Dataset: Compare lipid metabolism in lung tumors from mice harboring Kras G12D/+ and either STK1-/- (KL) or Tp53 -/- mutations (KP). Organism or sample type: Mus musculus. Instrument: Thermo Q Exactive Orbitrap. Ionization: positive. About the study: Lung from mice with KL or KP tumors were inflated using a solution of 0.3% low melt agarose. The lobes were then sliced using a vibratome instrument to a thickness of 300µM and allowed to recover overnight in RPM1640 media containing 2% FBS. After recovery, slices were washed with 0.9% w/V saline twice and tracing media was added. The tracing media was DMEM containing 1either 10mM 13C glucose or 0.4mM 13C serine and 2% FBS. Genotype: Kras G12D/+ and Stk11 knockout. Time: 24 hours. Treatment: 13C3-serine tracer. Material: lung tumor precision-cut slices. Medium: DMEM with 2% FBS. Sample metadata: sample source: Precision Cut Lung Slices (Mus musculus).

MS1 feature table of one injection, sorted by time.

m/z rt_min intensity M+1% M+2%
1567.252 13.30 6.2e5 124 93
959.875 13.30 6.0e5 68 -
864.839 13.30 5.8e5 - -
757.593 13.31 1.8e6 24 -
1280.351 13.31 1.7e6 61 28
632.597 13.31 1.3e6 49 -
832.660 13.31 1.3e6 70 -
614.587 13.31 1.3e6 38 -
648.556 13.31 1.0e6 - -
917.701 13.31 1.0e6 92 -
1039.736 13.31 7.2e5 - -
998.808 13.31 6.7e5 - -
567.528 13.31 6.0e5 - -
669.545 13.32 1.5e6 56 -
916.677 13.32 6.4e5 - -
792.670 13.33 6.7e6 45 23
801.685 13.33 4.6e6 70 33
1574.330 13.33 2.4e6 108 54
718.610 13.33 1.7e6 46 -
808.622 13.33 8.5e5 - -
850.668 13.34 4.2e6 - -
630.618 13.34 1.3e6 49 -
785.617 13.34 9.2e5 - -
648.629 13.34 1.1e6 - -
1618.271 13.34 7.6e5 - -
1561.298 13.34 6.0e5 - -
642.545 13.35 2.0e6 - -
1595.279 13.35 1.0e6 - -
1637.334 13.35 9.3e5 - -
672.555 13.36 9.5e5 - -
749.589 13.36 8.9e5 - -
1584.315 13.36 8.1e5 90 -
795.678 13.36 6.6e5 - -
830.606 13.37 1.9e6 73 -
1576.280 13.37 8.4e5 - -
1587.314 13.37 8.4e5 - -
1624.346 13.37 8.0e5 117 -
630.545 13.37 6.8e5 - -
1521.228 13.37 5.9e5 - -
1547.246 13.38 2.6e6 79 46
1635.419 13.38 1.8e6 108 58
1679.341 13.38 1.7e6 109 -
1638.339 13.38 1.3e6 52 -
1603.306 13.38 1.0e6 - -
844.722 13.38 8.7e5 - -
1573.259 13.38 7.0e5 107 -
1593.267 13.39 1.5e6 115 -
748.586 13.39 1.1e6 - -
821.739 13.39 1.1e6 - -
1648.342 13.39 8.9e5 162 104
594.582 13.40 4.4e6 32 13
576.571 13.40 4.3e6 35 13
851.640 13.40 3.0e6 69 -
1604.310 13.40 1.8e6 54 -
1026.774 13.40 1.1e6 71 -
552.571 13.40 8.7e5 - -
799.639 13.40 7.6e5 - -
1653.324 13.40 7.0e5 - -
833.156 13.41 7.9e5 - -
737.591 13.41 7.3e5 - -
849.657 13.42 2.9e6 - -
618.545 13.42 2.1e6 - -
1575.275 13.43 6.2e5 - -
756.589 13.44 3.4e6 - -
736.589 13.44 1.1e6 - -
670.613 13.44 6.4e5 - -
784.585 13.44 6.4e5 - -
1637.291 13.44 6.3e5 122 -
626.635 13.45 1.7e6 - -
888.647 13.45 1.2e6 - -
1681.347 13.45 9.9e5 - -
608.624 13.46 1.2e6 - -
812.617 13.46 9.1e5 - -
778.575 13.46 8.7e5 - -
1076.788 13.46 7.7e5 - -
852.712 13.46 6.9e5 - -
795.610 13.46 6.7e5 - -
848.651 13.47 5.1e6 - -
648.556 13.47 1.7e6 46 -
649.623 13.47 1.3e6 - -
843.584 13.47 7.1e5 - -
1631.330 13.47 6.1e5 - -
749.626 13.47 5.8e5 - -
874.669 13.47 3.7e6 49 -
644.561 13.47 1.3e6 - -
838.676 13.47 1.2e6 - -
917.680 13.47 7.4e5 - -
940.680 13.47 6.4e5 - -
806.607 13.48 7.1e6 51 17
611.560 13.48 3.3e6 37 -
646.598 13.48 3.2e6 36 -
801.658 13.48 2.7e6 34 -
648.619 13.48 1.4e6 - -
889.650 13.48 7.3e5 - -
594.545 13.48 6.7e5 - -
797.588 13.48 6.5e5 - -
1160.003 13.49 5.5e6 83 40
782.607 13.49 5.3e6 - -
651.553 13.49 2.7e6 42 -
1155.047 13.49 1.9e6 83 35
